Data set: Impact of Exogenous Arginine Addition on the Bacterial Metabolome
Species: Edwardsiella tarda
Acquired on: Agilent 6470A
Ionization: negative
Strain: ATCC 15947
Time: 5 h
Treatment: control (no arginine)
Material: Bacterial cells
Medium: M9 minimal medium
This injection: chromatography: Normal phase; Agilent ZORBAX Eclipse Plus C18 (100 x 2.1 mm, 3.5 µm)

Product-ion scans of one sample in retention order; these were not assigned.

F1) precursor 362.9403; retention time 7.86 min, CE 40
**Abundant [50-100%]** 158.977; 218.022
**Less abundant [15-50%]** 217.995; 130.983; 226.966; 302.988; 63.961; 317.079
**Low abundance [0-15%]** 266.988; 114.988

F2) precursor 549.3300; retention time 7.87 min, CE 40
**Abundant [50-100%]** 267.233
**Less abundant [15-50%]** 549.334
**Low abundance [0-15%]** 225.185; 78.958; 152.995; 226.190; 528.339; 519.029; 268.236; 373.798

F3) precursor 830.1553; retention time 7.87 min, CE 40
**Abundant [50-100%]** 225.185; 112.984; 219.058
**Less abundant [15-50%]** 490.220; 422.232; 196.037; 78.958; 219.033
**Low abundance [0-15%]** 180.972; 580.197

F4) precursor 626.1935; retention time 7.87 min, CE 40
**Abundant [50-100%]** 225.185; 422.231
**Less abundant [15-50%]** 490.218; 196.037
**Low abundance [0-15%]** 78.958; 112.984; 140.011; 226.188; 423.235; 293.173

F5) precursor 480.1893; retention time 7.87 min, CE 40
**Abundant [50-100%]** 225.185
**Less abundant [15-50%]** 422.231; 480.185; 78.958
**Low abundance [0-15%]** 152.995; 196.038; 379.189; 59.013; 140.010; 283.226

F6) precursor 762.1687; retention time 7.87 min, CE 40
**Abundant [50-100%]** 225.185; 112.984; 217.999
**Less abundant [15-50%]** 422.232; 490.217; 78.958; 196.038
**Low abundance [0-15%]** 248.961; 721.757; 218.019

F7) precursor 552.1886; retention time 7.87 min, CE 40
**Abundant [50-100%]** 78.958; 506.183
**Less abundant [15-50%]** 152.995; 298.001; 196.037; 164.926; 345.116
**Low abundance [0-15%]** 225.185; 379.190; 389.103

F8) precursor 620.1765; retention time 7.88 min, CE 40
**Abundant [50-100%]** 217.931
**Less abundant [15-50%]** 78.958; 506.186; 196.037; 115.919; 164.926; 325.995
**Low abundance [0-15%]** 345.116; 130.943; 355.143

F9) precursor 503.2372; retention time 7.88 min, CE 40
**Abundant [50-100%]** 267.232; 199.169; 435.253
**Less abundant [15-50%]** 367.191
**Low abundance [0-15%]** 78.958; 267.199; 372.942; 320.294; 483.014; 112.984

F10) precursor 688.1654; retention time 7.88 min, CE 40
**Abundant [50-100%]** 78.958; 223.070; 223.044
**Less abundant [15-50%]** 574.175; 304.895; 253.215; 196.038; 146.960; 304.934; 137.835

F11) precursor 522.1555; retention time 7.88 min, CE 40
**Abundant [50-100%]** 78.958; 522.155; 152.995
**Less abundant [15-50%]** 196.894; 225.186; 179.891; 217.829; 141.959; 178.883
**Low abundance [0-15%]** 486.137

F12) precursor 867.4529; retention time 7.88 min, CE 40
**Abundant [50-100%]** 225.185; 422.231
**Less abundant [15-50%]** 78.958
**Low abundance [0-15%]** 196.038; 140.011; 867.454; 152.995; 423.236; 214.048; 225.211

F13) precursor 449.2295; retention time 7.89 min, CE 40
**Abundant [50-100%]** 281.212
**Less abundant [15-50%]** 449.229; 281.249; 83.049; 78.958; 225.185
**Low abundance [0-15%]** 263.202; 152.995; 110.984; 167.009

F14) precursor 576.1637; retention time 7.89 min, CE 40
**Abundant [50-100%]** 115.919; 130.943
**Less abundant [15-50%]** 100.932
**Low abundance [0-15%]** 152.994; 78.957; 279.968; 174.956; 225.185; 383.223; 68.958

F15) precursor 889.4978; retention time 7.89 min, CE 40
**Abundant [50-100%]** 466.257
**Less abundant [15-50%]** 78.958; 269.213; 225.186; 422.231; 196.038; 224.871
**Low abundance [0-15%]** 272.995; 193.031; 177.202

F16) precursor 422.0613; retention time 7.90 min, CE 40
**Abundant [50-100%]** 225.186
**Low abundance [0-15%]** 78.958; 196.037; 140.011; 226.189; 214.048; 218.849; 225.239; 152.995

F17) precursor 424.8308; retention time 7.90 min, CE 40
**Abundant [50-100%]** 227.191; 225.186; 226.189
**Less abundant [15-50%]** 78.958
**Low abundance [0-15%]** 196.037; 140.011; 80.962; 198.042; 197.041; 228.193

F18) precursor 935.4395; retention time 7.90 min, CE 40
**Abundant [50-100%]** 225.185; 422.232
**Less abundant [15-50%]** 218.890; 78.958
**Low abundance [0-15%]** 196.037; 490.218; 867.455; 140.011; 422.297; 506.593

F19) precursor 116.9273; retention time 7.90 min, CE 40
**Abundant [50-100%]** 116.928
**Less abundant [15-50%]** 99.925
**Low abundance [0-15%]** 100.925

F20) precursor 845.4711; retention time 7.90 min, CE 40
**Abundant [50-100%]** 225.185; 422.231
**Less abundant [15-50%]** 78.958
**Low abundance [0-15%]** 196.037; 140.010; 423.239; 422.296; 225.160; 214.048; 412.073

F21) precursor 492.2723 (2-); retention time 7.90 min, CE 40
**Abundant [50-100%]** 424.237; 225.185; 227.192
**Less abundant [15-50%]** 217.743; 226.189; 78.958; 267.233; 152.994
**Low abundance [0-15%]** 492.276; 196.038

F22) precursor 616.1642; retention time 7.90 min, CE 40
**Abundant [50-100%]** 217.935; 225.186
**Less abundant [15-50%]** 422.233; 480.192; 102.955; 78.958
**Low abundance [0-15%]** 95.092

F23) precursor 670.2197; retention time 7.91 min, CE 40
**Abundant [50-100%]** 466.259; 59.013; 269.212; 196.038
**Less abundant [15-50%]** 534.248; 78.958; 112.984; 248.126; 152.996
**Low abundance [0-15%]** 447.535

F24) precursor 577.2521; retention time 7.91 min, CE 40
**Abundant [50-100%]** 152.995; 78.958; 379.188
**Less abundant [15-50%]** 217.873; 115.919
**Low abundance [0-15%]** 130.943; 304.914; 116.920; 174.955; 131.943

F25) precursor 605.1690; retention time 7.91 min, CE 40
**Abundant [50-100%]** 218.151; 78.958; 307.999
**Less abundant [15-50%]** 351.987; 218.126; 152.995; 112.984
**Low abundance [0-15%]** 569.280; 233.963; 250.964

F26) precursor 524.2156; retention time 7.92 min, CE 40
**Abundant [50-100%]** 78.958; 59.013; 218.805; 466.259; 218.777
**Less abundant [15-50%]** 152.995; 524.220; 269.212; 199.169; 140.010

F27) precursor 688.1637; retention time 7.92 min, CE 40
**Abundant [50-100%]** 217.939
**Less abundant [15-50%]** 78.958; 217.914
**Low abundance [0-15%]** 130.943; 196.039; 115.919; 253.910; 164.925; 610.594; 125.977

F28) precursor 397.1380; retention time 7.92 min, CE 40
**Abundant [50-100%]** 397.138
**Less abundant [15-50%]** 167.087
**Low abundance [0-15%]** 218.094; 381.106; 192.928; 90.932; 146.922; 78.958; 229.043; 290.987

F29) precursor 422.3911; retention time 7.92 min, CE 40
**Abundant [50-100%]** 225.186
**Low abundance [0-15%]** 78.958; 196.037; 140.011; 226.188; 217.854; 214.048; 152.994

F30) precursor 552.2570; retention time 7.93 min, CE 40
**Abundant [50-100%]** 78.958; 152.995
**Less abundant [15-50%]** 379.190; 225.186; 506.184
**Low abundance [0-15%]** 196.037; 552.264; 422.232; 129.018; 164.927

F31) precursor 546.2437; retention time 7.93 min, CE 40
**Abundant [50-100%]** 281.212; 218.258
**Less abundant [15-50%]** 478.257; 237.223; 78.958; 71.049
**Low abundance [0-15%]** 416.250; 214.048; 317.103; 275.805

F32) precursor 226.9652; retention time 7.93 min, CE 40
**Abundant [50-100%]** 158.978; 130.982
**Less abundant [15-50%]** 218.956; 102.987
**Low abundance [0-15%]** 218.983; 114.988; 142.991; 162.998; 70.998; 178.990

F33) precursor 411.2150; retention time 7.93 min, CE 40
**Abundant [50-100%]** 243.196; 59.013
**Less abundant [15-50%]** 206.897; 274.885; 224.847; 411.215; 330.978; 390.990
**Low abundance [0-15%]** 302.984; 340.981

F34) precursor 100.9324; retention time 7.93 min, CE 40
**Abundant [50-100%]** 100.932
**Low abundance [0-15%]** 86.000

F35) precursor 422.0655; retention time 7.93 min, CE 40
**Abundant [50-100%]** 225.186
**Low abundance [0-15%]** 78.958; 196.037; 140.011; 226.188; 214.048; 152.995; 225.133

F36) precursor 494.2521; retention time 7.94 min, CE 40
**Abundant [50-100%]** 217.828; 217.855; 152.994; 494.257; 78.958
**Less abundant [15-50%]** 297.243; 297.207; 112.985; 482.988; 96.968

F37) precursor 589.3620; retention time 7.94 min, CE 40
**Abundant [50-100%]** 112.984; 248.961
**Less abundant [15-50%]** 267.232; 316.948
**Low abundance [0-15%]** 180.972; 589.363; 78.958; 384.937; 225.186; 152.996

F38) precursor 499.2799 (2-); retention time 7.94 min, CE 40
**Abundant [50-100%]** 152.995; 158.977; 499.275; 218.298; 227.202; 267.232; 78.958
**Less abundant [15-50%]** 226.965; 224.869; 218.259

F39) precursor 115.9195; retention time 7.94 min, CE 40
**Abundant [50-100%]** 115.920
**Less abundant [15-50%]** 99.925
**Low abundance [0-15%]** 100.925

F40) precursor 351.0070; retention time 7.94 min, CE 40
**Abundant [50-100%]** 220.073
**Less abundant [15-50%]** 330.988; 290.986; 310.991; 258.126; 131.056; 313.714; 178.992; 56.946

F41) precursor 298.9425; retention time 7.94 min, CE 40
**Abundant [50-100%]** 298.943
**Less abundant [15-50%]** 79.956
**Low abundance [0-15%]** 278.987; 184.015; 98.954; 281.211; 183.011; 238.993; 218.987; 152.994

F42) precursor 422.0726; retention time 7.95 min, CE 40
**Abundant [50-100%]** 225.186
**Low abundance [0-15%]** 78.958; 196.037; 140.010; 219.169; 214.047; 226.189; 152.995; 225.133

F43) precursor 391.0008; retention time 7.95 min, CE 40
**Abundant [50-100%]** 218.022; 217.995
**Less abundant [15-50%]** 266.986; 223.169; 323.195; 371.011; 69.895

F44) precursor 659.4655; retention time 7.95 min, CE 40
**Abundant [50-100%]** 253.217
**Less abundant [15-50%]** 255.233; 219.835
**Low abundance [0-15%]** 659.463; 78.958; 112.984; 260.951; 533.258

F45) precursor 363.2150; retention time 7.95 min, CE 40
**Abundant [50-100%]** 158.977; 130.982
**Less abundant [15-50%]** 226.966; 295.227; 363.214; 322.992; 114.988; 277.218
**Low abundance [0-15%]** 302.985; 342.991

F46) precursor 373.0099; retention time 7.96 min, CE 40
**Abundant [50-100%]** 174.954; 304.914; 228.989; 248.995; 352.988
**Less abundant [15-50%]** 146.960; 335.354; 224.897; 143.885; 267.708

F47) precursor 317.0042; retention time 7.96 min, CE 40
**Abundant [50-100%]** 112.984
**Less abundant [15-50%]** 249.153
**Low abundance [0-15%]** 79.956; 180.972; 218.211; 248.959; 250.156; 113.007

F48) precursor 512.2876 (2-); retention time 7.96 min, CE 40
**Abundant [50-100%]** 267.233
**Less abundant [15-50%]** 512.289; 152.995; 218.209; 78.958; 253.217; 225.185; 224.871; 218.157
**Low abundance [0-15%]** 218.246

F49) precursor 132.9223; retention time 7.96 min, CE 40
**Abundant [50-100%]** 115.920
**Low abundance [0-15%]** 132.922; 116.920; 117.917; 100.932; 115.944; 116.928

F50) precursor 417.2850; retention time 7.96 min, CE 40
**Abundant [50-100%]** 356.991; 397.005; 69.922; 384.308; 128.843

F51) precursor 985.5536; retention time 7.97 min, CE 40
**Abundant [50-100%]** 152.995; 78.958
**Less abundant [15-50%]** 227.201; 985.552; 267.233; 520.268; 219.788
**Low abundance [0-15%]** 560.299; 219.761; 96.968

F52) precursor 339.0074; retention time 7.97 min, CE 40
**Abundant [50-100%]** 271.228
**Less abundant [15-50%]** 96.959; 298.991
**Low abundance [0-15%]** 278.985; 170.978

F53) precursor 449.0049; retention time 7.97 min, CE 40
**Abundant [50-100%]** 281.212; 218.834
**Less abundant [15-50%]** 281.248; 251.201; 78.958; 152.995
**Low abundance [0-15%]** 185.021; 395.226; 217.010; 395.153

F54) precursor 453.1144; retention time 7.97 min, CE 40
**Abundant [50-100%]** 112.984
**Less abundant [15-50%]** 225.186; 248.960; 249.152; 180.972
**Low abundance [0-15%]** 285.243; 152.995; 317.141; 218.769; 78.958

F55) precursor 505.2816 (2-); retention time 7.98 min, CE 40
**Abundant [50-100%]** 267.234; 253.217; 505.283; 152.996
**Less abundant [15-50%]** 164.926; 269.213; 78.958; 340.981; 444.990; 303.448

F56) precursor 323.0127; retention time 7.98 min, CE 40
**Abundant [50-100%]** 199.170; 302.988; 198.999; 219.972; 224.862; 178.993
**Less abundant [15-50%]** 216.989; 224.885; 220.013; 54.009

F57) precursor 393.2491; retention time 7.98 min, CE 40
**Abundant [50-100%]** 361.133
**Less abundant [15-50%]** 219.217; 219.244
**Low abundance [0-15%]** 352.984; 372.992; 292.985; 130.943; 362.131; 228.210; 111.856

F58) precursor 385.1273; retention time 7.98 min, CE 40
**Abundant [50-100%]** 112.984
**Less abundant [15-50%]** 249.153
**Low abundance [0-15%]** 248.960; 180.972; 317.140; 79.956; 219.886; 240.988; 113.007; 364.984

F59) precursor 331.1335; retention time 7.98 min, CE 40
**Abundant [50-100%]** 331.134
**Less abundant [15-50%]** 303.139
**Low abundance [0-15%]** 290.987; 313.123; 221.904; 92.928; 226.063; 199.075; 209.059; 273.002

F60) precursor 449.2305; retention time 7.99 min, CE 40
**Abundant [50-100%]** 281.212
**Less abundant [15-50%]** 281.249; 449.227; 59.013
**Low abundance [0-15%]** 252.207; 78.958; 209.191; 225.185; 152.996; 185.021
